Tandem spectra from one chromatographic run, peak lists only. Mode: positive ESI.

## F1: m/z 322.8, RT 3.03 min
```
149.0 = 35
210.9 = 20
244.8 = 34
245.6 = 21
277.1 = 53
279.0 = 25
293.7 = 70
294.7 = 100
297.6 = 53
305.6 = 35
307.6 = 62
308.7 = 32
310.9 = 60
322.5 = 24
```

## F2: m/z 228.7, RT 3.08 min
```
69.0 = 7
113.8 = 7
127.0 = 12
136.0 = 10
140.6 = 15
148.8 = 12
177.0 = 14
182.8 = 7
197.0 = 9
199.9 = 6
210.7 = 100
211.7 = 6
213.4 = 11
228.8 = 15
```

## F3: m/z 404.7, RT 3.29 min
```
257.5 = 31
285.3 = 21
289.5 = 31
318.9 = 39
344.3 = 19
345.6 = 100
363.5 = 46
376.4 = 36
386.1 = 13
404.4 = 31
```

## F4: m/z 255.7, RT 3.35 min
```
124.0 = 13
164.6 = 14
168.7 = 11
185.0 = 16
203.7 = 9
206.9 = 18
208.8 = 38
210.9 = 10
214.5 = 9
226.9 = 18
237.1 = 21
238.8 = 100
240.6 = 38
241.3 = 13
```

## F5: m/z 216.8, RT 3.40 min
```
80.7 = 9
84.7 = 8
110.3 = 8
117.4 = 19
127.7 = 13
146.8 = 23
160.1 = 5
170.1 = 9
174.2 = 42
175.0 = 7
180.7 = 18
198.8 = 100
202.4 = 10
206.5 = 7
```

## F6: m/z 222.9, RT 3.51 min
```
99.7 = 5
138.4 = 6
139.0 = 7
160.9 = 7
175.4 = 9
176.7 = 100
190.7 = 12
194.0 = 9
197.5 = 6
203.6 = 10
204.9 = 33
207.4 = 30
208.4 = 19
222.8 = 6
```

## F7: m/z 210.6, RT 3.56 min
```
122.2 = 8
148.8 = 45
150.8 = 9
163.7 = 10
164.9 = 18
177.6 = 65
178.8 = 10
181.3 = 31
182.7 = 11
191.5 = 8
192.7 = 10
194.6 = 10
195.4 = 100
196.6 = 31
```

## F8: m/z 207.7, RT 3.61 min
```
89.0 = 4
144.7 = 3
145.7 = 3
153.8 = 5
166.7 = 8
175.4 = 24
176.4 = 4
179.7 = 9
191.4 = 4
192.4 = 6
193.5 = 100
198.2 = 3
204.6 = 6
207.9 = 11
```

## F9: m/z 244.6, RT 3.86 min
```
127.1 = 14
130.7 = 12
147.0 = 26
157.1 = 18
171.1 = 22
180.9 = 15
200.6 = 15
207.0 = 30
212.1 = 11
226.8 = 100
227.8 = 21
230.6 = 56
232.4 = 53
244.7 = 17
```

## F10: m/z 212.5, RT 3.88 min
```
112.9 = 20
138.0 = 13
149.2 = 17
155.2 = 12
158.7 = 26
166.9 = 21
169.8 = 22
183.8 = 22
184.7 = 11
193.6 = 22
195.0 = 100
196.9 = 26
197.7 = 34
212.5 = 11
```

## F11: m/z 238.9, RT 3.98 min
```
105.0 = 5
115.0 = 3
116.8 = 6
118.8 = 7
162.8 = 100
176.7 = 4
189.6 = 9
192.5 = 14
194.6 = 17
195.5 = 5
208.7 = 9
210.9 = 9
212.8 = 11
215.7 = 3
```

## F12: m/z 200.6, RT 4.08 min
```
88.0 = 13
101.9 = 16
129.9 = 19
137.0 = 17
140.6 = 18
153.9 = 50
154.5 = 55
164.5 = 14
168.7 = 50
173.0 = 5
182.0 = 45
183.2 = 100
186.4 = 27
200.8 = 34
```

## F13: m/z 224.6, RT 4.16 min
```
134.9 = 12
147.9 = 22
164.9 = 18
166.5 = 18
176.8 = 95
177.5 = 17
178.1 = 36
179.9 = 26
181.5 = 73
192.5 = 11
197.0 = 21
200.8 = 10
206.0 = 14
206.9 = 100
```

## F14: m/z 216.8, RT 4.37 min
```
121.0 = 5
128.9 = 31
136.9 = 8
143.0 = 7
146.7 = 14
170.8 = 45
173.0 = 17
181.3 = 12
184.8 = 21
188.0 = 18
197.6 = 19
198.7 = 100
199.3 = 5
202.3 = 22
```

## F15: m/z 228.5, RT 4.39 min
```
88.0 = 11
149.3 = 11
155.4 = 3
173.0 = 3
178.2 = 4
195.9 = 20
205.4 = 2
210.0 = 17
210.8 = 100
213.4 = 22
228.2 = 7
```

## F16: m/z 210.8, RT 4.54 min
```
94.8 = 13
135.6 = 11
149.0 = 100
164.3 = 31
177.9 = 76
178.7 = 26
181.6 = 22
192.8 = 14
195.0 = 54
195.7 = 19
196.6 = 47
198.6 = 28
206.6 = 15
210.5 = 12
```

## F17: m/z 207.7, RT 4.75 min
```
73.0 = 6
105.6 = 5
110.7 = 5
119.0 = 5
162.7 = 13
174.7 = 6
175.7 = 39
176.6 = 7
178.8 = 18
179.6 = 14
188.9 = 23
193.6 = 100
205.8 = 11
207.6 = 6
```

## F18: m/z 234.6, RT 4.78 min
```
123.1 = 10
144.7 = 19
171.9 = 4
175.2 = 36
188.4 = 23
189.2 = 13
190.9 = 27
192.8 = 9
193.9 = 9
206.8 = 26
210.6 = 34
217.0 = 100
219.8 = 13
222.5 = 8
```

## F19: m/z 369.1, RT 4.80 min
```
115.1 = 20
146.9 = 15
235.1 = 26
262.5 = 17
288.7 = 13
314.5 = 19
321.8 = 25
323.1 = 5
338.6 = 39
339.3 = 70
340.2 = 100
351.3 = 23
```

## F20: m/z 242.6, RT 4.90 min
```
195.0 = 11
197.0 = 18
214.9 = 100
224.1 = 24
224.9 = 23
226.0 = 4
227.4 = 8
228.6 = 94
242.6 = 51
```

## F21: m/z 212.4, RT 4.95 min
```
81.0 = 6
108.0 = 2
123.9 = 6
137.7 = 6
162.0 = 3
167.7 = 3
176.9 = 5
179.7 = 18
188.5 = 6
193.9 = 28
194.8 = 100
198.3 = 13
```

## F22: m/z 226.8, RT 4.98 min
```
71.9 = 7
84.9 = 7
106.1 = 7
109.0 = 33
127.0 = 8
128.8 = 22
143.1 = 7
176.8 = 18
178.8 = 7
182.7 = 12
191.1 = 22
194.9 = 13
208.7 = 100
212.4 = 10
```

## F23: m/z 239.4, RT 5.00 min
```
94.8 = 11
104.7 = 4
140.1 = 7
152.8 = 4
162.8 = 100
163.8 = 6
192.4 = 10
195.0 = 9
202.9 = 4
210.8 = 21
215.3 = 5
220.8 = 25
222.8 = 21
225.7 = 5
```

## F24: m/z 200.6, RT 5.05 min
```
69.8 = 50
98.8 = 22
110.8 = 13
128.9 = 27
156.4 = 19
164.6 = 65
166.7 = 22
168.3 = 48
173.0 = 29
174.3 = 24
182.1 = 51
182.9 = 100
185.4 = 47
186.5 = 98
```

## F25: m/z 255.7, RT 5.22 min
```
83.1 = 12
180.3 = 14
195.9 = 12
206.8 = 38
208.7 = 32
209.8 = 14
210.6 = 32
218.5 = 45
222.2 = 18
232.7 = 19
236.7 = 100
238.9 = 90
240.9 = 24
244.0 = 12
```

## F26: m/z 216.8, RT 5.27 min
```
68.7 = 44
110.8 = 29
118.8 = 58
129.0 = 24
139.7 = 29
143.0 = 39
144.1 = 19
159.9 = 22
169.9 = 36
184.9 = 32
198.8 = 100
201.6 = 31
202.8 = 38
216.7 = 71
```

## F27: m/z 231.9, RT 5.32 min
```
70.9 = 14
112.7 = 31
119.1 = 12
171.8 = 16
172.9 = 18
184.8 = 25
188.1 = 10
189.7 = 17
202.7 = 18
203.7 = 10
214.8 = 12
216.6 = 100
220.6 = 55
229.2 = 35
```

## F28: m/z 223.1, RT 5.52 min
```
135.0 = 4
143.0 = 5
160.7 = 2
164.7 = 7
176.8 = 100
181.8 = 20
182.5 = 3
190.7 = 18
194.4 = 7
195.4 = 6
199.6 = 14
205.0 = 12
205.7 = 5
208.4 = 6
```

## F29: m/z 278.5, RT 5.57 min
```
133.8 = 27
149.3 = 50
150.7 = 16
173.9 = 38
176.8 = 12
204.8 = 27
207.0 = 25
232.6 = 30
238.3 = 21
243.2 = 14
249.7 = 20
250.5 = 20
260.9 = 28
263.7 = 100
```

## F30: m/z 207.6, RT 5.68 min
```
88.5 = 7
110.7 = 10
121.7 = 9
144.5 = 4
157.7 = 13
166.6 = 10
175.5 = 12
178.8 = 4
188.3 = 5
189.0 = 9
192.8 = 16
193.6 = 100
204.7 = 3
207.7 = 10
```

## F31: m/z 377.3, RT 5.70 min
```
270.9 = 100
304.6 = 54
307.8 = 39
311.6 = 96
315.5 = 92
318.6 = 72
344.8 = 60
347.5 = 29
361.9 = 55
362.6 = 32
363.7 = 43
```

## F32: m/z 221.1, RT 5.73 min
```
93.1 = 44
107.9 = 24
150.7 = 49
164.8 = 33
184.8 = 28
185.7 = 95
192.6 = 23
197.4 = 34
198.7 = 50
203.0 = 100
206.6 = 28
209.3 = 33
210.6 = 37
220.9 = 46
```

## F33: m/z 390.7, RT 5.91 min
```
120.9 = 7
149.0 = 44
166.1 = 24
166.8 = 100
224.0 = 8
228.8 = 1
254.7 = 10
274.9 = 18
278.9 = 27
285.6 = 43
301.0 = 12
318.9 = 11
367.4 = 10
379.1 = 8
```

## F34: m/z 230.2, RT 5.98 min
```
171.1 = 12
177.1 = 8
197.1 = 30
202.7 = 15
211.9 = 3
212.9 = 100
215.4 = 8
```

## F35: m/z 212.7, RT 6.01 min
```
80.6 = 4
106.8 = 4
120.9 = 5
150.0 = 7
165.9 = 4
166.7 = 6
176.9 = 18
181.0 = 7
183.9 = 9
194.2 = 5
194.8 = 100
197.0 = 6
198.5 = 11
202.6 = 10
```

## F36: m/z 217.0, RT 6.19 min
```
91.1 = 24
110.7 = 30
129.3 = 9
144.9 = 21
146.8 = 30
156.8 = 12
159.9 = 10
180.6 = 24
184.8 = 24
188.6 = 7
198.8 = 100
200.0 = 15
202.5 = 4
205.1 = 8
```

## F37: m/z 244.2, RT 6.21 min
```
91.1 = 14
94.6 = 20
139.6 = 12
151.5 = 10
174.9 = 16
183.0 = 5
192.9 = 18
213.7 = 23
215.4 = 16
216.5 = 21
218.7 = 17
220.7 = 14
226.8 = 100
230.8 = 6
```

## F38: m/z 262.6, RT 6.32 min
```
144.8 = 29
188.9 = 58
198.6 = 30
201.1 = 47
203.6 = 46
217.0 = 52
220.7 = 69
235.3 = 27
237.7 = 100
244.1 = 73
245.1 = 90
247.5 = 43
253.2 = 86
260.0 = 19
```

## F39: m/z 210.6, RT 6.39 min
```
82.9 = 5
104.8 = 6
125.9 = 6
132.7 = 5
149.1 = 100
163.7 = 7
164.9 = 5
174.9 = 9
177.6 = 66
182.7 = 15
192.8 = 44
195.5 = 24
196.5 = 20
207.9 = 10
```

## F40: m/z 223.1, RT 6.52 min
```
136.8 = 2
149.0 = 3
162.8 = 3
165.0 = 6
176.8 = 100
179.7 = 5
184.4 = 13
187.9 = 2
190.5 = 2
194.0 = 11
198.5 = 13
203.6 = 3
205.0 = 18
208.3 = 2
```

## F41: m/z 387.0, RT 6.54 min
```
235.9 = 25
262.7 = 20
314.9 = 27
324.1 = 30
346.2 = 3
353.8 = 33
354.9 = 5
358.3 = 100
368.9 = 5
372.7 = 18
380.5 = 62
```

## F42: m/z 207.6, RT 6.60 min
```
91.4 = 9
110.9 = 19
119.6 = 12
132.9 = 9
157.7 = 14
175.3 = 50
175.9 = 35
178.5 = 26
179.3 = 9
188.9 = 19
189.7 = 13
192.6 = 35
193.5 = 100
207.6 = 31
```

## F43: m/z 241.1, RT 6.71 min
```
109.0 = 27
120.8 = 60
136.7 = 30
154.7 = 47
185.2 = 24
187.1 = 33
192.8 = 63
194.6 = 51
196.6 = 34
204.8 = 43
209.0 = 74
216.8 = 24
222.5 = 35
226.5 = 100
```

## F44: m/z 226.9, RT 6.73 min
```
92.9 = 7
114.1 = 8
120.4 = 9
165.9 = 22
176.8 = 26
177.5 = 10
180.8 = 27
184.2 = 8
190.7 = 23
198.1 = 10
207.7 = 10
208.9 = 100
212.0 = 20
226.9 = 10
```

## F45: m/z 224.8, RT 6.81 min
```
149.1 = 18
151.0 = 9
164.8 = 16
168.6 = 23
169.7 = 2
177.8 = 31
178.9 = 2
188.9 = 20
192.6 = 39
196.5 = 29
206.7 = 62
210.6 = 100
223.1 = 12
224.6 = 3
```

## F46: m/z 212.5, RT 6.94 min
```
80.8 = 9
93.0 = 5
112.7 = 8
123.6 = 9
148.4 = 9
150.3 = 5
165.9 = 27
167.8 = 9
176.8 = 49
179.8 = 17
180.8 = 13
188.6 = 9
194.7 = 100
197.2 = 33
```

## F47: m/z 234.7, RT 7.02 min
```
135.8 = 11
146.8 = 11
161.0 = 15
174.8 = 14
179.0 = 17
184.8 = 28
205.6 = 30
206.7 = 100
209.4 = 11
216.2 = 32
216.9 = 23
219.9 = 76
220.7 = 29
235.0 = 18
```

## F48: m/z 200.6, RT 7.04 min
```
114.9 = 24
115.8 = 18
128.8 = 19
153.9 = 53
154.6 = 75
166.6 = 23
167.7 = 56
168.7 = 31
179.8 = 30
181.7 = 27
182.8 = 100
185.0 = 51
186.3 = 65
190.3 = 66
```

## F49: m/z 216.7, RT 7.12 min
```
112.8 = 11
113.9 = 15
116.2 = 14
125.6 = 8
128.8 = 59
132.9 = 15
143.1 = 23
144.0 = 18
159.5 = 23
171.1 = 10
183.9 = 11
185.0 = 28
198.1 = 28
198.9 = 100
```

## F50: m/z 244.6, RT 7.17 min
```
125.1 = 31
143.7 = 11
196.8 = 24
198.3 = 7
204.8 = 30
217.0 = 17
219.6 = 15
225.9 = 87
226.8 = 100
230.7 = 68
```

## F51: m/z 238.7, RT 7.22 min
```
98.7 = 8
154.8 = 4
162.9 = 100
172.9 = 4
178.4 = 10
192.8 = 9
207.0 = 4
210.6 = 3
215.7 = 37
219.0 = 10
220.8 = 7
223.9 = 4
229.3 = 4
238.6 = 10
```

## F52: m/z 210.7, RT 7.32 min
```
108.9 = 13
119.9 = 18
142.0 = 15
148.8 = 100
150.9 = 15
163.6 = 26
174.0 = 11
174.9 = 21
177.8 = 23
181.3 = 38
192.8 = 63
193.8 = 19
195.5 = 100
196.5 = 62
```

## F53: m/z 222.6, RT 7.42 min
```
87.0 = 12
124.7 = 4
170.4 = 10
175.4 = 12
176.8 = 100
180.8 = 12
190.9 = 7
193.3 = 12
194.5 = 25
197.1 = 5
198.5 = 21
204.0 = 15
205.2 = 14
207.1 = 13
```

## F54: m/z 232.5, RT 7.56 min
```
66.3 = 9
154.9 = 16
156.9 = 15
170.7 = 12
185.9 = 23
189.2 = 20
190.7 = 5
197.0 = 11
204.7 = 31
205.8 = 17
214.8 = 100
217.6 = 13
222.0 = 16
222.7 = 28
```

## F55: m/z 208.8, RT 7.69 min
```
97.0 = 19
122.9 = 29
148.8 = 19
150.8 = 15
157.8 = 14
162.9 = 65
166.6 = 54
172.8 = 23
175.7 = 62
190.8 = 52
193.5 = 100
194.7 = 45
195.7 = 37
204.7 = 19
```

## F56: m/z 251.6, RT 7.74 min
```
93.3 = 24
161.8 = 23
174.9 = 26
195.5 = 19
205.0 = 36
208.5 = 26
215.2 = 37
216.9 = 43
222.6 = 25
223.5 = 100
227.9 = 43
232.9 = 55
236.5 = 38
237.6 = 35
```

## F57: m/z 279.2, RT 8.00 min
```
149.0 = 31
204.6 = 100
207.0 = 2
218.8 = 4
219.9 = 6
221.7 = 8
228.2 = 10
232.9 = 2
234.9 = 9
242.6 = 5
250.8 = 4
264.8 = 25
265.5 = 6
276.6 = 5
```

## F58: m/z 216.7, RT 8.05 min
```
113.1 = 31
133.8 = 17
143.1 = 14
146.4 = 30
161.0 = 20
163.2 = 21
189.0 = 17
198.8 = 100
199.8 = 17
200.5 = 22
201.6 = 14
203.1 = 13
205.6 = 11
216.5 = 36
```

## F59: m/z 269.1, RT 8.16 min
```
135.9 = 38
152.7 = 33
155.7 = 30
163.0 = 17
181.7 = 24
194.8 = 15
222.9 = 34
240.8 = 100
242.6 = 46
250.9 = 81
251.9 = 15
254.0 = 57
254.6 = 47
258.2 = 47
```

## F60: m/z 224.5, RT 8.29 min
```
104.7 = 15
164.7 = 44
177.1 = 14
177.9 = 100
191.6 = 26
200.9 = 5
206.8 = 95
208.0 = 7
210.6 = 22
```

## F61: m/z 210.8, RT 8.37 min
```
93.8 = 8
108.9 = 13
112.7 = 8
132.2 = 8
149.0 = 100
177.9 = 9
178.9 = 19
181.7 = 7
189.7 = 14
193.1 = 18
195.4 = 31
196.3 = 20
208.0 = 13
210.4 = 14
```

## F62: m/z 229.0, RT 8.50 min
```
113.1 = 16
114.5 = 6
116.8 = 9
118.8 = 18
144.5 = 9
155.7 = 13
171.7 = 17
172.7 = 48
183.1 = 21
196.8 = 21
210.1 = 22
210.9 = 100
```

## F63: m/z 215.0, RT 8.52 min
```
126.9 = 100
140.4 = 55
153.1 = 12
157.8 = 72
158.6 = 38
175.5 = 6
177.5 = 4
182.5 = 6
187.0 = 19
197.0 = 42
200.2 = 55
202.4 = 10
214.6 = 9
```

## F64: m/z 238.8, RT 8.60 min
```
88.6 = 3
122.8 = 3
132.7 = 10
135.8 = 5
162.9 = 100
181.0 = 4
191.9 = 5
197.7 = 4
209.8 = 13
214.6 = 7
215.4 = 20
221.0 = 3
223.7 = 8
224.6 = 14
```

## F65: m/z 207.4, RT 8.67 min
```
104.9 = 14
108.8 = 9
122.2 = 10
149.1 = 22
153.5 = 8
161.5 = 10
174.3 = 8
175.6 = 22
176.8 = 10
178.5 = 22
188.9 = 19
192.6 = 21
193.6 = 100
196.7 = 10
```

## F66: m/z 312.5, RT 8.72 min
```
113.8 = 17
210.9 = 22
253.0 = 14
265.5 = 8
266.7 = 33
280.0 = 15
280.9 = 8
282.0 = 9
284.5 = 57
294.3 = 11
295.0 = 25
297.4 = 100
298.4 = 15
301.2 = 25
```

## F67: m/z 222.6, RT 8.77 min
```
100.8 = 10
129.2 = 18
138.9 = 11
162.7 = 15
176.6 = 100
182.0 = 35
186.5 = 17
193.5 = 22
194.3 = 38
195.0 = 34
198.5 = 40
199.6 = 15
205.0 = 13
207.8 = 63
```

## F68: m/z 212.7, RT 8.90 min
```
95.1 = 33
109.9 = 30
120.7 = 26
152.4 = 25
166.5 = 20
176.0 = 44
177.0 = 21
180.6 = 48
190.7 = 15
194.9 = 100
198.6 = 45
207.6 = 29
210.9 = 18
212.3 = 18
```

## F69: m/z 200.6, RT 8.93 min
```
94.9 = 9
110.5 = 48
153.8 = 17
163.6 = 15
168.4 = 5
169.1 = 21
182.7 = 100
186.6 = 10
191.2 = 24
```

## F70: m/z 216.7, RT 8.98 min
```
76.9 = 9
111.1 = 29
113.1 = 15
127.8 = 69
128.8 = 21
138.9 = 12
146.6 = 15
151.8 = 12
159.6 = 8
175.2 = 9
179.8 = 14
189.0 = 34
198.7 = 100
213.6 = 8
```

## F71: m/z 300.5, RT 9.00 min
```
191.1 = 5
211.0 = 10
214.8 = 13
216.4 = 5
240.0 = 16
258.8 = 35
262.5 = 18
264.5 = 20
272.5 = 40
281.7 = 12
282.8 = 100
285.6 = 75
286.5 = 14
287.4 = 16
```

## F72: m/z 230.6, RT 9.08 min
```
108.7 = 14
169.5 = 15
184.6 = 24
202.8 = 82
208.1 = 14
209.5 = 9
213.6 = 4
216.5 = 100
```

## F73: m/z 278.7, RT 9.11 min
```
149.0 = 38
177.5 = 8
201.9 = 8
204.7 = 100
225.1 = 8
232.6 = 11
242.7 = 5
248.6 = 9
249.9 = 5
260.7 = 8
263.1 = 5
263.8 = 8
```

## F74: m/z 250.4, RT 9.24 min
```
86.9 = 13
116.7 = 17
134.5 = 12
154.6 = 18
186.9 = 33
190.7 = 7
195.0 = 9
204.8 = 24
208.7 = 12
222.6 = 79
230.9 = 6
232.8 = 43
235.6 = 100
250.4 = 35
```

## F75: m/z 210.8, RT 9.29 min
```
90.8 = 4
142.7 = 4
148.9 = 100
149.8 = 3
163.9 = 5
164.6 = 8
174.5 = 4
177.8 = 20
178.7 = 10
191.6 = 4
192.6 = 16
195.7 = 29
196.5 = 18
206.8 = 8
```

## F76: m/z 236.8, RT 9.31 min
```
70.0 = 17
94.6 = 45
156.1 = 28
158.7 = 39
178.7 = 36
187.0 = 22
204.7 = 25
207.8 = 51
208.5 = 19
213.5 = 62
218.2 = 24
218.9 = 100
220.9 = 26
236.6 = 27
```

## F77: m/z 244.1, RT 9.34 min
```
120.9 = 42
126.5 = 5
154.3 = 20
156.0 = 10
161.4 = 7
166.4 = 18
201.9 = 16
202.7 = 8
208.7 = 27
211.6 = 5
215.3 = 12
218.3 = 31
226.9 = 100
234.6 = 26
```

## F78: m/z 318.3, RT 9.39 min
```
172.7 = 15
243.9 = 15
254.9 = 35
263.5 = 29
266.2 = 33
282.8 = 16
284.1 = 12
286.2 = 100
288.2 = 24
289.7 = 12
290.9 = 25
293.4 = 27
300.9 = 41
307.4 = 44
```

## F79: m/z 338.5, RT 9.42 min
```
99.5 = 18
130.0 = 44
209.7 = 9
222.7 = 13
262.4 = 27
263.5 = 10
266.4 = 44
281.2 = 21
285.6 = 13
292.5 = 5
310.0 = 100
311.8 = 36
338.4 = 21
```

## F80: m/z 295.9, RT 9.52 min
```
146.6 = 18
165.8 = 29
180.8 = 30
220.7 = 42
232.9 = 16
249.9 = 11
258.9 = 24
266.6 = 54
269.4 = 18
278.3 = 13
281.5 = 100
282.3 = 14
289.7 = 45
294.0 = 12
```

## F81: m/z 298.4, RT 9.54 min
```
138.1 = 38
190.7 = 15
222.9 = 22
225.3 = 19
251.8 = 18
265.9 = 14
267.4 = 14
270.3 = 50
275.5 = 11
283.8 = 100
286.1 = 29
288.4 = 25
290.5 = 7
293.5 = 10
```

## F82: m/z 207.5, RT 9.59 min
```
120.9 = 22
130.7 = 14
150.6 = 11
153.5 = 46
161.3 = 10
166.9 = 13
175.0 = 24
175.8 = 15
176.5 = 12
178.9 = 22
188.8 = 20
192.6 = 39
193.6 = 100
207.6 = 25
```

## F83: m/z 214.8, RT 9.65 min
```
81.8 = 19
108.1 = 14
126.8 = 25
129.4 = 16
140.8 = 16
152.0 = 17
157.8 = 100
158.9 = 15
175.0 = 9
182.2 = 22
184.1 = 12
195.9 = 45
196.9 = 27
203.8 = 10
```

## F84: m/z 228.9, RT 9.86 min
```
105.3 = 21
115.0 = 18
142.0 = 31
143.8 = 36
151.0 = 31
171.2 = 53
173.0 = 18
176.5 = 17
205.8 = 15
210.5 = 100
211.7 = 51
214.7 = 18
217.5 = 31
228.7 = 19
```

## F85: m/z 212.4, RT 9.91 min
```
120.7 = 13
148.8 = 44
149.8 = 11
167.0 = 3
175.1 = 10
176.0 = 25
177.0 = 44
179.5 = 29
184.6 = 10
193.7 = 10
194.8 = 100
196.8 = 15
```

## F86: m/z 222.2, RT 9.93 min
```
86.6 = 16
109.0 = 14
114.8 = 12
129.2 = 20
161.7 = 30
163.3 = 10
180.9 = 68
192.1 = 100
196.5 = 36
198.5 = 68
203.8 = 18
204.8 = 9
206.0 = 11
218.9 = 76
```

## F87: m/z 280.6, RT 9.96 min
```
148.9 = 26
150.2 = 92
200.8 = 15
204.4 = 43
221.2 = 25
224.0 = 75
225.6 = 20
232.1 = 100
235.6 = 17
251.4 = 54
255.3 = 23
262.8 = 41
266.5 = 42
277.6 = 23
```

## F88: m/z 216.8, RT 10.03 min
```
110.2 = 45
110.8 = 13
112.5 = 11
118.7 = 7
127.6 = 38
158.1 = 5
180.8 = 9
198.7 = 100
206.6 = 61
```

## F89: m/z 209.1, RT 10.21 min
```
81.1 = 23
123.0 = 21
123.6 = 44
134.8 = 35
137.8 = 37
148.7 = 35
163.7 = 28
164.4 = 35
173.2 = 45
176.6 = 27
180.7 = 41
190.0 = 30
191.1 = 69
194.6 = 100
```

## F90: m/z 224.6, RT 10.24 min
```
128.8 = 41
140.0 = 17
164.7 = 43
167.0 = 38
168.4 = 14
177.9 = 36
194.9 = 12
195.7 = 19
196.3 = 23
197.0 = 15
206.4 = 100
209.4 = 10
```

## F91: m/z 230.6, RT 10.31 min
```
151.1 = 24
170.6 = 18
185.8 = 3
186.9 = 19
194.7 = 5
204.5 = 31
212.7 = 58
213.7 = 42
215.7 = 29
216.7 = 100
```

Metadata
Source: Glutamicibacter arilaitensis
Mass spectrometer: impact
Preparation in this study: XAD16 resin extraction, back-extracted with DCM:MeOH 50:50, C18 SPE step gradient into fractions, analysed by LC-MS/MS on a qTOF (Bruker impact).
Setting: small scale culture
Treatment: untreated (no desferrioxamine)
Extract: crude extract
Strain: JB182
Medium: 10% liquid cheese curd medium
Title: fractionated extractions JB182 qTOF Fractions D E F
